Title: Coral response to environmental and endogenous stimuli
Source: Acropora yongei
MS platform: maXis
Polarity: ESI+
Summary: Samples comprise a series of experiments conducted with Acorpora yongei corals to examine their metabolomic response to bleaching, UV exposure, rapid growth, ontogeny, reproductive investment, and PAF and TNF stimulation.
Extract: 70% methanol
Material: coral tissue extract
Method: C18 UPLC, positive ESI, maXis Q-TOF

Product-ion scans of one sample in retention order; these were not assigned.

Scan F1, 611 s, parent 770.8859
1. 226.9517=100
2. 362.9261=57
3. 430.9167=35
4. 294.9381=26
5. 227.9524=24
6. 158.9669=20
7. 432.9021=15
8. 413.2624=13
9. 364.9705=11
10. 694.8537=10
11. 501.8997=9
12. 484.9114=9
13. 186.9563=9
14. 422.9434=9

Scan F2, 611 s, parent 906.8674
1. 226.9533=100
2. 430.9113=84
3. 566.8937=57
4. 498.9024=56
5. 362.9262=46
6. 158.9632=37
7. 294.9400=32
8. 634.8950=19
9. 714.3041=18
10. 495.1676=18
11. 379.9143=15
12. 626.8569=15
13. 683.8233=15
14. 239.0880=15

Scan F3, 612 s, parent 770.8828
1. 226.9512=100
2. 362.9270=52
3. 294.9403=36
4. 430.9154=28
5. 227.9535=13
6. 242.9437=11
7. 412.8859=11
8. 325.2458=10
9. 465.2272=10
10. 363.9351=9
11. 540.8761=9
12. 90.9847=9
13. 292.9679=8
14. 263.1667=8

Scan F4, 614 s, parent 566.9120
1. 226.9509=100
2. 158.9640=24
3. 227.9562=13
4. 294.9420=7
5. 159.9632=7
6. 539.8583=5
7. 565.2432=5
8. 185.8884=5
9. 405.2263=5
10. 90.9790=4
11. 107.9685=4
12. 253.8842=4
13. 167.0682=4
14. 239.1095=4

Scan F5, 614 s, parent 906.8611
1. 430.9121=100
2. 226.9498=96
3. 362.9278=79
4. 498.9131=38
5. 498.9078=23
6. 567.8912=23
7. 362.9800=21
8. 158.9625=18
9. 692.8091=17
10. 634.9012=17
11. 270.9725=16
12. 431.9502=16
13. 502.8710=16
14. 253.1047=15

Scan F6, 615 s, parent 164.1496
1. 135.1033=100
2. 134.0956=82
3. 149.1220=42
4. 120.0813=41
5. 148.1110=18
6. 136.1066=17
7. 121.0844=16
8. 117.0698=11
9. 137.1126=11
10. 108.0827=10
11. 146.0818=9
12. 91.0589=9
13. 146.0901=9
14. 93.0716=8

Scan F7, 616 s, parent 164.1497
1. 135.1040=100
2. 134.0957=71
3. 148.1105=42
4. 120.0808=27
5. 149.1170=27
6. 121.0881=22
7. 146.0900=11
8. 134.8722=10
9. 135.1272=9
10. 144.0799=9
11. 150.0701=9
12. 147.1029=8
13. 107.0830=8
14. 137.1095=8

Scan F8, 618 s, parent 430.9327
1. 158.9636=100
2. 226.9471=27
3. 227.9568=19
4. 311.3069=17
5. 415.1969=17
6. 150.1257=16
7. 156.9513=15
8. 163.0685=15
9. 90.9758=13
10. 159.9630=12
11. 165.0824=12
12. 339.1806=12
13. 331.8026=11
14. 429.3142=11

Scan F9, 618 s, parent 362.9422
1. 158.9634=100
2. 226.9522=22
3. 181.0865=15
4. 240.0604=13
5. 321.7975=12
6. 233.0692=12
7. 90.9759=11
8. 350.8692=10
9. 346.2025=9
10. 347.2365=9
11. 306.1484=9
12. 361.2449=9
13. 190.1228=9
14. 242.0504=9

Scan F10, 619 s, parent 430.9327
1. 158.9628=100
2. 226.9493=56
3. 311.2934=31
4. 343.2204=14
5. 90.9750=13
6. 311.2568=13
7. 312.1071=13
8. 203.1084=12
9. 331.2153=11
10. 159.9710=11
11. 281.1521=10
12. 429.3354=9
13. 151.1173=9
14. 429.1813=9

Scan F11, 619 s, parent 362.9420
1. 158.9625=100
2. 226.9500=91
3. 90.9734=36
4. 159.9650=33
5. 360.2656=23
6. 109.0979=20
7. 230.0545=19
8. 361.2543=15
9. 153.0587=14
10. 346.2134=14
11. 242.0471=14
12. 121.0932=14
13. 193.1034=13
14. 232.0645=11

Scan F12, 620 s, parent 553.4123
1. 313.1769=100
2. 314.1858=30
3. 551.6356=28
4. 216.9198=26
5. 551.3569=22
6. 467.1977=17
7. 550.6226=16
8. 270.2804=14
9. 307.1588=14
10. 197.9791=13
11. 377.2560=13
12. 200.9567=12
13. 319.1182=11
14. 135.0058=11

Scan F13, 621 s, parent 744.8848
1. 472.9008=100
2. 226.9505=66
3. 336.9258=53
4. 540.8923=25
5. 404.9127=23
6. 333.2661=19
7. 742.6256=18
8. 498.8927=17
9. 541.0864=17
10. 197.9713=16
11. 200.9505=16
12. 537.9338=15
13. 702.8375=15
14. 265.9597=15

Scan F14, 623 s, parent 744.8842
1. 336.9289=100
2. 200.9523=71
3. 226.9527=30
4. 472.8932=30
5. 265.9597=24
6. 394.8916=19
7. 660.8377=16
8. 242.9349=15
9. 270.9742=15
10. 352.0485=15
11. 430.9174=15
12. 741.5454=15
13. 446.0005=15
14. 471.0996=14

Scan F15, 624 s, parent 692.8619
1. 226.9485=100
2. 200.9517=47
3. 336.9253=27
4. 156.9500=21
5. 158.9614=20
6. 690.6453=19
7. 226.9754=19
8. 281.9240=18
9. 216.9180=17
10. 354.8879=16
11. 366.9071=16
12. 447.2833=16
13. 353.0845=16
14. 689.5369=16

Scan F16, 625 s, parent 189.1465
1. 134.0956=100
2. 149.1191=86
3. 133.8730=20
4. 160.1109=20
5. 118.9716=19
6. 174.1040=19
7. 143.0682=18
8. 173.1043=18
9. 115.0515=17
10. 148.1076=15
11. 159.0896=15
12. 174.1244=14
13. 132.0644=13
14. 150.1182=13

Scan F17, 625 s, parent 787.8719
1. 226.9515=100
2. 378.9209=19
3. 353.2175=17
4. 200.9525=16
5. 379.9150=16
6. 311.9312=15
7. 158.9631=15
8. 362.9345=15
9. 666.8820=15
10. 360.9798=14
11. 270.9778=14
12. 430.9093=14
13. 268.9372=13
14. 444.8613=13

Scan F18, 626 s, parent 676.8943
1. 200.9516=100
2. 336.9274=73
3. 226.9514=59
4. 404.9111=34
5. 239.9615=19
6. 605.4136=19
7. 279.1284=19
8. 233.0795=18
9. 268.9487=18
10. 641.5471=17
11. 673.5787=17
12. 327.9221=17
13. 265.9572=16
14. 270.9753=16

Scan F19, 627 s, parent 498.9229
1. 158.9644=100
2. 226.9525=54
3. 497.2738=9
4. 173.0875=6
5. 234.0382=6
6. 478.5446=6
7. 441.2124=5
8. 227.9538=5
9. 298.9057=5
10. 496.8404=5
11. 142.9576=4
12. 197.0745=4
13. 159.9663=4
14. 295.1670=4

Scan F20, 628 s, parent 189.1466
1. 149.1184=100
2. 134.0970=76
3. 160.1116=27
4. 52.9542=15
5. 175.0937=14
6. 118.0735=13
7. 145.0857=13
8. 142.0667=13
9. 131.0703=13
10. 136.0960=13
11. 107.0835=12
12. 133.0899=12
13. 119.0747=11
14. 172.0992=11

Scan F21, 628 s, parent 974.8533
1. 430.9169=100
2. 226.9543=47
3. 566.8900=46
4. 634.8950=23
5. 294.9434=22
6. 362.9307=19
7. 470.9301=17
8. 158.9623=16
9. 200.9563=15
10. 608.8972=12
11. 584.8788=12
12. 567.8837=12
13. 290.1520=12
14. 337.9235=11

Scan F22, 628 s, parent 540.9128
1. 200.9509=100
2. 158.9648=37
3. 336.9254=27
4. 135.0062=25
5. 265.9648=20
6. 201.1182=18
7. 197.9770=17
8. 538.6245=17
9. 226.9537=17
10. 202.9671=15
11. 231.0549=15
12. 239.9667=14
13. 466.8920=14
14. 320.8617=14

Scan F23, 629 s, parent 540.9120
1. 200.9510=100
2. 200.9825=17
3. 226.9548=17
4. 294.8586=17
5. 134.9973=15
6. 197.9794=15
7. 118.0883=15
8. 254.9510=14
9. 539.3576=14
10. 475.4267=12
11. 465.2494=12
12. 158.9604=12
13. 201.9596=12
14. 92.0892=11

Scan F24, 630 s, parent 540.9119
1. 200.9504=100
2. 226.9503=20
3. 227.9528=18
4. 317.9520=17
5. 472.2469=17
6. 267.9744=17
7. 129.9814=16
8. 201.9521=13
9. 299.9042=13
10. 372.1810=13
11. 134.9984=13
12. 230.9251=13
13. 270.9661=13
14. 539.3434=13

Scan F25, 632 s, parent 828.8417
1. 226.9512=100
2. 336.9293=30
3. 270.9520=22
4. 352.8975=22
5. 420.8949=22
6. 490.8651=21
7. 362.9230=20
8. 243.9492=19
9. 625.8588=19
10. 158.9572=18
11. 422.9338=18
12. 422.8847=18
13. 473.3615=17
14. 744.8712=17

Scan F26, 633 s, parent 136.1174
1. 121.0893=100
2. 120.0809=45
3. 106.0656=24
4. 134.0973=15
5. 122.0927=11
6. 118.0651=6
7. 94.0704=6
8. 107.0722=5
9. 115.0591=4
10. 123.0846=3
11. 46.0308=3
12. 104.0510=3
13. 117.0730=3
14. 132.0789=3

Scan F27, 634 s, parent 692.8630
1. 226.9525=100
2. 488.8719=37
3. 352.9020=30
4. 430.9128=30
5. 294.9425=29
6. 421.9109=29
7. 422.8944=25
8. 362.9285=25
9. 420.8967=21
10. 557.8828=18
11. 435.3178=17
12. 336.9261=16
13. 379.9164=16
14. 242.9359=16

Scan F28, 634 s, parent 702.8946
1. 226.9527=100
2. 362.9304=39
3. 430.9183=23
4. 294.9418=22
5. 158.9641=22
6. 227.9555=13
7. 363.9484=7
8. 228.9623=7
9. 265.1052=6
10. 239.0894=6
11. 269.1295=5
12. 352.8998=5
13. 457.3610=5
14. 496.8548=5

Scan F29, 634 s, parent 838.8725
1. 430.9175=100
2. 226.9536=91
3. 362.9269=62
4. 498.9013=24
5. 566.8980=15
6. 294.9409=15
7. 158.9664=13
8. 411.2080=10
9. 227.9560=9
10. 431.9120=9
11. 829.1826=9
12. 281.1784=9
13. 413.2527=9
14. 714.8403=9

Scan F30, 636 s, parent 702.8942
1. 226.9526=100
2. 362.9277=31
3. 158.9629=16
4. 294.9392=10
5. 431.9482=7
6. 430.9180=7
7. 336.9221=6
8. 342.1847=6
9. 230.9281=5
10. 352.8845=5
11. 387.1773=5
12. 227.9531=5
13. 327.0483=5
14. 373.2924=5

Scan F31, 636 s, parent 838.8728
1. 430.9166=100
2. 362.9281=88
3. 226.9535=85
4. 294.9410=33
5. 498.9017=21
6. 173.0798=15
7. 404.9279=13
8. 431.9228=11
9. 420.8810=10
10. 158.9662=9
11. 228.9563=9
12. 325.1076=9
13. 472.9280=9
14. 480.8466=9

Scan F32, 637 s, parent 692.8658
1. 226.9511=100
2. 216.9236=74
3. 268.9453=24
4. 200.9511=24
5. 287.1599=17
6. 160.9623=17
7. 273.1963=17
8. 352.9069=17
9. 219.1423=16
10. 599.5833=16
11. 514.8792=16
12. 422.8758=16
13. 257.0760=15
14. 351.9952=15

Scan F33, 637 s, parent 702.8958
1. 226.9521=100
2. 362.9260=20
3. 294.9398=15
4. 430.9128=12
5. 158.9640=10
6. 525.8494=6
7. 175.0377=5
8. 167.1428=4
9. 227.9593=4
10. 582.9001=4
11. 221.1153=4
12. 568.2327=4
13. 700.5204=4
14. 363.9326=4

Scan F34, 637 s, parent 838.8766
1. 430.9095=100
2. 226.9487=98
3. 362.9250=96
4. 498.9071=45
5. 158.9620=27
6. 265.9587=18
7. 173.0764=18
8. 431.9378=18
9. 634.9007=16
10. 363.9277=15
11. 697.4844=15
12. 294.9381=14
13. 634.8792=14
14. 499.9039=14

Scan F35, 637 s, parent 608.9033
1. 200.9521=100
2. 270.9718=29
3. 226.9503=29
4. 336.9251=19
5. 265.9611=19
6. 294.9471=15
7. 135.0027=13
8. 404.9260=13
9. 129.9897=13
10. 158.9651=13
11. 556.8100=12
12. 305.9581=12
13. 249.2001=11
14. 467.9702=11

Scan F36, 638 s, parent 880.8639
1. 226.9517=100
2. 540.8870=37
3. 608.8771=27
4. 744.8484=23
5. 472.8949=21
6. 813.2546=21
7. 542.9497=18
8. 609.8872=17
9. 487.4038=16
10. 818.7805=16
11. 404.9099=15
12. 294.9396=15
13. 336.9461=15
14. 363.9180=15

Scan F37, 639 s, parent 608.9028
1. 200.9519=100
2. 226.9521=24
3. 129.9859=17
4. 158.9662=15
5. 379.9180=15
6. 270.9767=13
7. 336.9214=12
8. 243.9499=12
9. 268.9711=10
10. 90.9752=10
11. 216.9196=10
12. 311.1915=9
13. 392.8467=9
14. 200.8578=9

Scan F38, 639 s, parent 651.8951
1. 226.9534=100
2. 158.9657=52
3. 243.9389=36
4. 303.1517=23
5. 106.9514=19
6. 620.4206=18
7. 219.0499=18
8. 472.8867=17
9. 265.9568=17
10. 200.9453=16
11. 379.9147=16
12. 242.9616=15
13. 490.8898=15
14. 165.0830=14

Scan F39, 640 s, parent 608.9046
1. 200.9516=100
2. 226.9492=30
3. 336.9275=22
4. 268.9648=21
5. 227.9577=19
6. 446.9271=13
7. 134.9973=13
8. 208.9396=13
9. 269.9677=12
10. 441.1816=12
11. 555.0035=12
12. 270.9818=12
13. 398.8656=12
14. 158.9631=12

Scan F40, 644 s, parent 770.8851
1. 226.9520=100
2. 362.9281=60
3. 430.9168=36
4. 294.9422=27
5. 158.9651=24
6. 431.9225=11
7. 498.9156=11
8. 187.0770=7
9. 212.1431=6
10. 217.9272=6
11. 648.5654=6
12. 200.9503=6
13. 537.1019=6
14. 566.9932=6

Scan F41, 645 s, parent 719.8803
1. 226.9514=100
2. 243.9398=53
3. 158.9649=34
4. 379.9177=19
5. 378.9114=17
6. 447.9053=17
7. 362.9386=16
8. 294.9352=16
9. 643.5322=15
10. 341.2024=14
11. 514.9424=14
12. 310.9403=14
13. 430.9051=13
14. 216.9265=13

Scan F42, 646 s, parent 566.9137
1. 226.9513=100
2. 158.9636=43
3. 230.9303=12
4. 294.9402=9
5. 565.3510=6
6. 307.1850=6
7. 295.8744=5
8. 564.3829=5
9. 160.9667=5
10. 200.9624=5
11. 418.3070=4
12. 464.9447=4
13. 362.9321=4
14. 532.8603=4

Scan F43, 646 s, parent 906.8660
1. 430.9180=100
2. 498.9009=94
3. 226.9515=76
4. 362.9269=63
5. 566.8943=48
6. 294.9396=20
7. 363.9336=18
8. 174.9457=17
9. 275.1229=15
10. 567.8942=15
11. 270.9793=15
12. 499.9124=14
13. 703.8911=14
14. 430.3637=13

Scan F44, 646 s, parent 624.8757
1. 226.9515=100
2. 216.9220=65
3. 158.9625=45
4. 200.9542=36
5. 354.8951=28
6. 264.1334=24
7. 202.9564=21
8. 230.9282=20
9. 336.9275=19
10. 405.8800=18
11. 623.3701=18
12. 307.1675=17
13. 225.0614=16
14. 314.1761=16

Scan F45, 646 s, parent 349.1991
1. 294.1652=100
2. 137.1238=95
3. 215.0158=89
4. 132.0766=87
5. 148.9097=84
6. 289.1418=78
7. 175.0300=70
8. 275.2088=66
9. 230.0570=59
10. 211.2186=56
11. 164.9349=45
12. 291.1487=31
13. 216.0472=27

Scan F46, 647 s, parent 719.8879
1. 226.9526=100
2. 242.9348=30
3. 158.9626=28
4. 294.9394=23
5. 503.4663=20
6. 378.9000=19
7. 200.9457=19
8. 464.8760=18
9. 537.2889=18
10. 310.9264=18
11. 312.9603=18
12. 420.8834=18
13. 469.9230=17
14. 362.9317=17

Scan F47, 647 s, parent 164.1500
1. 135.1039=100
2. 134.0967=66
3. 149.1197=47
4. 164.1462=26
5. 136.1057=26
6. 148.1125=24
7. 120.0823=11
8. 121.0904=11
9. 117.0741=8
10. 119.0788=8
11. 118.0646=7
12. 150.1234=7
13. 125.0815=7
14. 94.0765=6

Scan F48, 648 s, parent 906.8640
1. 430.9171=100
2. 498.9016=68
3. 226.9504=65
4. 362.9287=57
5. 431.9181=47
6. 566.8970=44
7. 363.9375=19
8. 364.9329=19
9. 702.8617=13
10. 294.9440=13
11. 158.9660=12
12. 227.9640=12
13. 376.2578=12
14. 567.9157=12

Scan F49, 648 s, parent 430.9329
1. 158.9619=100
2. 226.9518=48
3. 311.2839=25
4. 99.0015=13
5. 214.0822=13
6. 90.9748=12
7. 312.2941=10
8. 428.3044=9
9. 159.9678=8
10. 429.3226=7
11. 164.9292=7
12. 197.0788=7
13. 249.1617=7
14. 387.3663=6

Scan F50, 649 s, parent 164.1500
1. 135.1028=100
2. 134.0943=46
3. 120.0789=18
4. 148.1127=17
5. 136.1035=12
6. 149.1195=9
7. 137.1116=8
8. 146.0990=7
9. 121.0842=7
10. 147.0860=5
11. 122.0915=5
12. 162.1246=5
13. 107.0746=4
14. 105.0557=4

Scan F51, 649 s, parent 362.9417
1. 158.9630=100
2. 90.9765=93
3. 226.9475=41
4. 230.0562=36
5. 90.9902=27
6. 232.0565=22
7. 346.2104=19
8. 119.0805=18
9. 159.9628=17
10. 226.0320=17
11. 304.1532=17
12. 104.9680=16
13. 347.1812=15
14. 161.0166=13

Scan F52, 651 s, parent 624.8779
1. 226.9525=100
2. 216.9187=60
3. 158.9689=50
4. 200.9519=30
5. 352.8967=27
6. 268.9384=23
7. 135.0013=21
8. 253.0919=19
9. 266.1324=18
10. 575.3755=18
11. 148.9969=18
12. 428.8326=18
13. 420.8875=17
14. 294.9477=17

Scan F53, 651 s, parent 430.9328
1. 158.9650=100
2. 226.9497=34
3. 90.9779=19
4. 235.1324=14
5. 295.0187=13
6. 164.9219=12
7. 227.9625=12
8. 312.3018=9
9. 313.2239=9
10. 225.0193=9
11. 294.9401=9
12. 254.0395=8
13. 428.3054=8
14. 311.2915=8

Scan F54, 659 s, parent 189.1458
1. 149.1181=100
2. 134.0965=93
3. 148.1109=29
4. 145.0811=21
5. 135.1024=18
6. 131.0629=18
7. 93.0695=16
8. 174.1210=16
9. 91.0569=15
10. 159.1035=15
11. 158.0834=14
12. 160.1154=14
13. 173.1039=14
14. 115.0564=14

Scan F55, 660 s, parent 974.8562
1. 430.9117=100
2. 226.9529=79
3. 634.8853=62
4. 498.9057=57
5. 362.9292=42
6. 566.8868=39
7. 702.8517=32
8. 431.9097=20
9. 364.9275=19
10. 734.8458=19
11. 349.2013=19
12. 426.0214=18
13. 242.9152=17
14. 568.8906=17

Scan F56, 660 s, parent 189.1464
1. 134.0960=100
2. 149.1169=53
3. 150.1185=27
4. 115.0581=19
5. 136.0997=18
6. 161.1151=16
7. 173.1125=16
8. 145.0846=15
9. 174.1191=15
10. 108.0819=14
11. 106.9078=14
12. 164.1199=13
13. 135.1006=12
14. 148.1111=12

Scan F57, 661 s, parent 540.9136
1. 200.9524=100
2. 226.9498=22
3. 90.9809=19
4. 158.9645=16
5. 294.9334=14
6. 135.0069=13
7. 276.9478=13
8. 414.9794=13
9. 202.9845=12
10. 268.9483=11
11. 336.9351=10
12. 242.9376=10
13. 265.9643=10
14. 429.1997=9

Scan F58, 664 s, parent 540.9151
1. 200.9513=100
2. 135.0020=17
3. 226.9524=14
4. 201.9525=9
5. 197.9854=9
6. 510.3521=8
7. 175.9508=8
8. 190.1342=8
9. 263.1311=8
10. 132.9790=7
11. 129.9850=7
12. 158.9661=7
13. 356.3603=7
14. 539.3425=7

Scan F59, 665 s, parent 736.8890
1. 226.9513=100
2. 430.9087=32
3. 270.9689=26
4. 465.1368=22
5. 464.9265=21
6. 200.9451=20
7. 362.9258=20
8. 488.8851=19
9. 294.9442=18
10. 427.9180=17
11. 492.7474=17
12. 326.9059=17
13. 394.8884=17
14. 450.2987=16

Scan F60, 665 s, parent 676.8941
1. 336.9299=100
2. 404.9164=48
3. 472.9044=33
4. 200.9538=30
5. 430.9093=26
6. 405.9195=23
7. 401.9419=23
8. 226.9507=23
9. 339.9978=17
10. 362.9321=17
11. 265.9619=16
12. 158.9655=12
13. 531.8247=12
14. 197.9698=11

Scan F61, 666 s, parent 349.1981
1. 347.1802=100
2. 148.9783=93
3. 216.0481=85
4. 315.1553=76
5. 307.1165=63
6. 332.1791=56
7. 347.2767=33

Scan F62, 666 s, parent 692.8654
1. 226.9518=100
2. 420.8919=31
3. 430.9148=25
4. 472.9108=24
5. 352.8977=23
6. 200.9527=18
7. 277.1712=17
8. 149.9369=17
9. 362.9270=15
10. 421.8989=15
11. 357.1745=15
12. 363.9218=14
13. 218.9185=13
14. 254.1075=13

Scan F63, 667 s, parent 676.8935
1. 336.9232=100
2. 404.9174=38
3. 362.9296=35
4. 226.9516=24
5. 270.9811=23
6. 158.9682=22
7. 200.9535=19
8. 472.9132=18
9. 223.1874=17
10. 229.0530=16
11. 227.9556=16
12. 266.9576=14
13. 634.8848=14
14. 401.9408=12

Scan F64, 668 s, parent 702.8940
1. 226.9503=100
2. 362.9236=24
3. 294.9426=13
4. 158.9622=13
5. 430.9151=13
6. 364.9414=7
7. 227.9576=6
8. 228.9629=5
9. 231.0592=4
10. 298.9172=4
11. 306.8905=4
12. 159.9732=3
13. 367.0708=3
14. 342.9884=3

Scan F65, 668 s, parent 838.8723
1. 430.9117=100
2. 226.9502=100
3. 362.9269=86
4. 294.9353=39
5. 498.8981=30
6. 227.9530=18
7. 265.9649=17
8. 634.8669=16
9. 431.9186=15
10. 770.8721=14
11. 363.9304=12
12. 835.5766=11
13. 566.8980=11
14. 336.9192=10

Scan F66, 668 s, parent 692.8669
1. 226.9480=100
2. 200.9507=40
3. 216.9221=36
4. 353.9114=20
5. 352.9008=19
6. 223.9868=16
7. 335.2336=14
8. 342.2627=13
9. 231.9252=12
10. 217.9430=12
11. 158.9624=12
12. 362.9259=12
13. 336.9221=11
14. 217.9195=11

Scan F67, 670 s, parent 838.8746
1. 226.9492=100
2. 430.9112=85
3. 362.9220=77
4. 498.8969=31
5. 566.8834=25
6. 294.9406=17
7. 158.9671=17
8. 200.9490=11
9. 319.1059=9
10. 432.9279=9
11. 431.9190=9
12. 705.7750=8
13. 432.9202=8
14. 446.9689=8

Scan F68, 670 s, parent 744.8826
1. 226.9452=100
2. 404.9057=80
3. 472.9025=41
4. 362.9258=39
5. 474.9263=32
6. 336.9245=30
7. 469.9212=25
8. 281.9254=23
9. 294.9389=23
10. 540.8829=21
11. 339.9634=19
12. 158.9628=18
13. 541.8823=18
14. 227.9584=17

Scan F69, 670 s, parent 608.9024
1. 200.9506=100
2. 336.9239=61
3. 158.9598=27
4. 226.9465=23
5. 406.9523=20
6. 404.9132=20
7. 472.9004=17
8. 405.9295=14
9. 264.1985=13
10. 294.9613=13
11. 349.2325=13
12. 243.9385=13
13. 364.2980=12
14. 202.9570=11

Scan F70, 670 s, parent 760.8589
1. 226.9521=100
2. 200.9456=35
3. 336.9198=34
4. 216.9260=30
5. 420.8813=27
6. 352.8967=21
7. 362.9403=18
8. 217.9329=17
9. 214.9989=16
10. 265.9677=16
11. 274.1306=15
12. 73.0230=15
13. 90.9800=15
14. 211.0891=14

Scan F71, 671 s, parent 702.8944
1. 226.9506=100
2. 362.9245=42
3. 158.9628=24
4. 294.9376=19
5. 430.9150=11
6. 498.8995=7
7. 336.9213=6
8. 265.9666=5
9. 233.1595=5
10. 427.1045=4
11. 570.8766=4
12. 227.9537=4
13. 619.4991=4
14. 229.9614=4

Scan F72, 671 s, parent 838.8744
1. 430.9114=100
2. 226.9505=73
3. 362.9241=61
4. 498.8989=22
5. 158.9650=20
6. 294.9376=17
7. 431.9088=13
8. 566.8910=13
9. 158.0221=10
10. 365.9987=9
11. 611.8106=9
12. 226.9792=8
13. 772.4890=8
14. 412.1917=8

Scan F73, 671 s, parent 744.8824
1. 472.9056=100
2. 336.9197=88
3. 540.8856=79
4. 226.9503=55
5. 362.9234=36
6. 404.9124=29
7. 474.9277=27
8. 447.3148=23
9. 651.8331=22
10. 200.9531=21
11. 563.9335=21
12. 385.2208=20
13. 430.9154=20
14. 158.9567=19

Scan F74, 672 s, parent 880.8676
1. 226.9484=100
2. 540.8816=50
3. 158.9617=34
4. 608.8712=32
5. 537.8887=29
6. 270.9736=28
7. 498.8942=26
8. 217.0980=23
9. 676.8603=21
10. 589.2117=19
11. 129.9842=18
12. 634.9049=18
13. 651.8864=18
14. 855.8469=18

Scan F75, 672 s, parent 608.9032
1. 200.9500=100
2. 226.9520=29
3. 276.9278=12
4. 158.9624=11
5. 336.9237=11
6. 265.9619=8
7. 202.1509=8
8. 270.9833=8
9. 430.9149=8
10. 135.0066=7
11. 195.0998=7
12. 227.0621=7
13. 330.8860=7
14. 243.9303=7

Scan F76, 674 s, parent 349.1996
1. 337.8474=100
2. 218.0338=78
3. 174.1086=75
4. 111.0376=73
5. 269.0548=70
6. 243.0544=67
7. 305.2051=67
8. 150.1304=66
9. 256.2700=62
10. 289.1334=61
11. 164.1375=36

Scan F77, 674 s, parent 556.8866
1. 216.9239=100
2. 158.9613=66
3. 226.9514=42
4. 200.9511=42
5. 218.9193=33
6. 217.0798=33
7. 320.8946=21
8. 140.0374=19
9. 215.0292=19
10. 219.0607=18
11. 266.2839=18
12. 342.8738=16
13. 224.9855=16
14. 270.9253=16

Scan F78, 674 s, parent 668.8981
1. 226.9503=100
2. 430.9156=57
3. 294.9456=26
4. 200.8005=21
5. 107.9659=21
6. 228.9586=17
7. 396.8787=17
8. 380.9061=16
9. 243.9407=16
10. 634.8734=16
11. 394.8737=15
12. 437.2046=15
13. 233.0569=15
14. 666.5686=15

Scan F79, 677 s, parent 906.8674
1. 430.9137=100
2. 498.9023=63
3. 226.9488=63
4. 362.9268=63
5. 566.8815=41
6. 702.8674=15
7. 200.9473=14
8. 294.9385=13
9. 243.9351=11
10. 746.8052=11
11. 499.8934=10
12. 556.8734=10
13. 524.4789=10
14. 634.8674=9

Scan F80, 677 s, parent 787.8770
1. 226.9497=100
2. 242.9288=36
3. 379.9113=33
4. 158.1028=27
5. 430.9196=26
6. 158.9636=25
7. 416.1827=22
8. 243.9441=21
9. 310.9193=21
10. 362.9318=20
11. 378.9195=20
12. 200.9586=19
13. 311.9314=19
14. 472.9110=19

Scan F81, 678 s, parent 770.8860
1. 226.9506=100
2. 362.9270=63
3. 430.9172=44
4. 294.9398=31
5. 158.9633=18
6. 77.0051=12
7. 566.8853=9
8. 363.9380=8
9. 431.9190=8
10. 432.9258=7
11. 218.9202=6
12. 227.9581=6
13. 231.0962=6
14. 624.8449=5

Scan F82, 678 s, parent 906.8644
1. 430.9153=100
2. 362.9285=35
3. 498.9050=34
4. 226.9514=25
5. 566.8881=15
6. 634.8778=14
7. 294.9414=13
8. 499.9083=9
9. 158.9653=9
10. 702.8531=8
11. 379.9255=7
12. 434.9123=7
13. 227.9575=6
14. 270.9919=6

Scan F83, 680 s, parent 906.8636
1. 430.9179=100
2. 226.9509=88
3. 498.9017=82
4. 566.8839=67
5. 362.9284=60
6. 567.8960=36
7. 634.8666=31
8. 746.7596=20
9. 473.3500=18
10. 268.1265=17
11. 398.8536=17
12. 771.6379=16
13. 705.2957=16
14. 839.5195=16

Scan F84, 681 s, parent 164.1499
1. 135.1051=100
2. 134.0956=97
3. 149.1198=39
4. 120.0801=38
5. 136.1099=23
6. 147.1025=17
7. 150.1264=15
8. 148.1151=13
9. 149.0943=9
10. 121.0896=7
11. 93.0504=7
12. 107.0743=7
13. 136.0701=6
14. 119.0661=6

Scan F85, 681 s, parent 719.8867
1. 226.9515=100
2. 336.9337=48
3. 158.9642=34
4. 227.9678=26
5. 378.9184=22
6. 472.9001=22
7. 226.9853=20
8. 447.9066=20
9. 311.9295=18
10. 401.9322=18
11. 556.7775=18
12. 380.9431=17
13. 243.9404=17
14. 267.1239=16

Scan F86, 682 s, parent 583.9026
1. 226.9498=100
2. 243.9434=31
3. 336.9317=23
4. 175.9539=22
5. 387.1874=17
6. 356.8683=16
7. 160.9743=16
8. 216.9286=16
9. 265.9575=16
10. 129.9830=15
11. 135.0018=15
12. 149.1793=14
13. 235.1318=14
14. 229.1131=14

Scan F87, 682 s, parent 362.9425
1. 158.9639=100
2. 226.9519=40
3. 90.9810=31
4. 119.0916=16
5. 230.0575=15
6. 231.0691=15
7. 242.0482=14
8. 214.0507=14
9. 239.1556=14
10. 159.9669=14
11. 309.2215=14
12. 240.0552=13
13. 249.1027=13
14. 120.0884=12

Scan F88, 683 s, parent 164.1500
1. 135.1044=100
2. 134.0969=89
3. 149.1199=25
4. 121.0884=24
5. 136.1058=22
6. 120.0800=22
7. 106.0661=13
8. 132.0810=11
9. 148.1110=9
10. 135.1429=9
11. 95.0731=8
12. 117.0524=8
13. 146.0816=7
14. 133.0802=7

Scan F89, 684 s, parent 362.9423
1. 158.9635=100
2. 90.9735=44
3. 226.9477=36
4. 240.0537=20
5. 241.0547=20
6. 339.1734=18
7. 104.9659=17
8. 215.0499=16
9. 361.2565=15
10. 182.8881=15
11. 230.0687=15
12. 232.0466=14
13. 242.0505=13
14. 159.9702=13

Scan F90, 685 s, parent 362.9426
1. 158.9617=100
2. 90.9754=45
3. 226.9501=38
4. 149.0891=21
5. 159.9676=20
6. 230.0685=18
7. 361.2021=17
8. 149.1158=16
9. 361.3555=13
10. 233.1158=12
11. 275.1585=12
12. 307.1458=11
13. 232.0621=10
14. 240.0610=6

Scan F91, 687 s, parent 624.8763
1. 226.9499=100
2. 216.9229=45
3. 420.8777=39
4. 352.8912=31
5. 422.8858=20
6. 362.9144=19
7. 362.9391=19
8. 623.3572=18
9. 282.9877=17
10. 521.2988=17
11. 403.2926=17
12. 235.1310=16
13. 430.9156=16
14. 353.9144=15
